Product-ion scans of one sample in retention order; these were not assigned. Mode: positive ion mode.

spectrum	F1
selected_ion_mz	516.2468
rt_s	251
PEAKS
m=516.251;h=100.0,m=482.184;h=13.4,m=472.257;h=23.8,m=442.231;h=11.4,m=441.989;h=12.4,m=363.006;h=11.8,
m=268.082;h=13.4,m=165.090;h=12.4,m=149.096;h=13.0,m=110.098;h=12.2

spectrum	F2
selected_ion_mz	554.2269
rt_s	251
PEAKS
m=364.217;h=21.2,m=352.220;h=20.2,m=351.215;h=66.1,m=295.187;h=22.6,m=278.182;h=27.0,m=277.181;h=100.0,
m=249.184;h=61.6,m=232.184;h=19.3,m=204.186;h=24.6,m=137.058;h=21.9

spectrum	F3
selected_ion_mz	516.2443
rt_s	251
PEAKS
m=516.249;h=100.0,m=404.223;h=13.1,m=317.057;h=13.5,m=309.176;h=13.5,m=302.065;h=12.9,m=298.063;h=15.9,
m=226.035;h=12.9,m=223.110;h=13.5,m=202.064;h=32.4,m=202.025;h=13.7

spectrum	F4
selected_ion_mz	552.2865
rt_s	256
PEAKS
m=508.809;h=19.6,m=477.018;h=20.6,m=351.244;h=20.9,m=323.149;h=22.7,m=277.177;h=19.3,m=258.111;h=18.4,
m=233.103;h=19.3,m=184.072;h=100.0,m=173.013;h=19.0,m=156.901;h=18.1

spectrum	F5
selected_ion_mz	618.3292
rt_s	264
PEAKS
m=600.320;h=13.8,m=571.259;h=13.6,m=483.228;h=14.7,m=381.177;h=14.0,m=347.158;h=13.6,m=335.861;h=16.5,
m=273.084;h=17.7,m=267.057;h=13.4,m=258.101;h=14.3,m=184.072;h=100.0

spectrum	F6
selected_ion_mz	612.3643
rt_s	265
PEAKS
m=610.357;h=100.0,m=596.844;h=70.1,m=525.299;h=67.5,m=493.789;h=67.5,m=476.254;h=72.8,m=277.134;h=79.2,
m=266.108;h=70.1,m=184.067;h=94.8,m=184.038;h=84.4,m=105.110;h=70.1

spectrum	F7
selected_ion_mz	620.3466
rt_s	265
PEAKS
m=487.982;h=12.3,m=429.216;h=14.3,m=424.238;h=13.0,m=420.283;h=14.9,m=350.187;h=13.2,m=323.199;h=13.0,
m=255.121;h=13.8,m=185.070;h=13.4,m=184.073;h=100.0,m=95.090;h=13.0

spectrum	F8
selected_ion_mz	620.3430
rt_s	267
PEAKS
m=478.737;h=20.6,m=411.836;h=20.6,m=402.420;h=17.8,m=377.453;h=21.2,m=314.225;h=17.8,m=287.112;h=18.2,
m=184.073;h=100.0,m=129.107;h=17.8,m=107.047;h=20.6,m=104.107;h=21.5

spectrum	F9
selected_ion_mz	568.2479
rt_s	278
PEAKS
m=383.241;h=35.2,m=364.211;h=11.8,m=352.215;h=16.9,m=351.217;h=37.2,m=295.188;h=14.5,m=278.182;h=25.4,
m=277.179;h=100.0,m=249.184;h=45.5,m=193.124;h=12.6,m=137.059;h=12.4

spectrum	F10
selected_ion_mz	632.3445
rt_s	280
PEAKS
m=602.830;h=15.7,m=583.318;h=17.2,m=380.971;h=16.0,m=303.107;h=16.3,m=293.135;h=17.8,m=253.033;h=17.2,
m=211.137;h=16.3,m=184.072;h=100.0,m=153.074;h=16.3,m=115.036;h=16.6

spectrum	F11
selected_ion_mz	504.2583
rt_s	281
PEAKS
m=504.265;h=100.0,m=487.086;h=5.4,m=486.253;h=10.1,m=462.239;h=5.3,m=438.177;h=6.9,m=341.175;h=6.0,
m=297.118;h=5.9,m=213.114;h=6.4,m=144.069;h=5.2,m=109.108;h=5.6

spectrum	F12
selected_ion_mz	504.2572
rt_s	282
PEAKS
m=504.263;h=100.0,m=349.153;h=17.0,m=240.181;h=15.5,m=238.159;h=17.0,m=219.053;h=21.5,m=218.138;h=16.7,
m=213.111;h=17.3,m=205.063;h=19.7,m=164.023;h=15.8,m=135.000;h=15.8

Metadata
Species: Acropora yongei
MS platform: maXis
Sample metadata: method: C18 UPLC, positive ESI, maXis Q-TOF; extract: 70% methanol; material: coral tissue extract
Study: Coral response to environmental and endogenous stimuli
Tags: coral, bleaching, growth, ontogeny
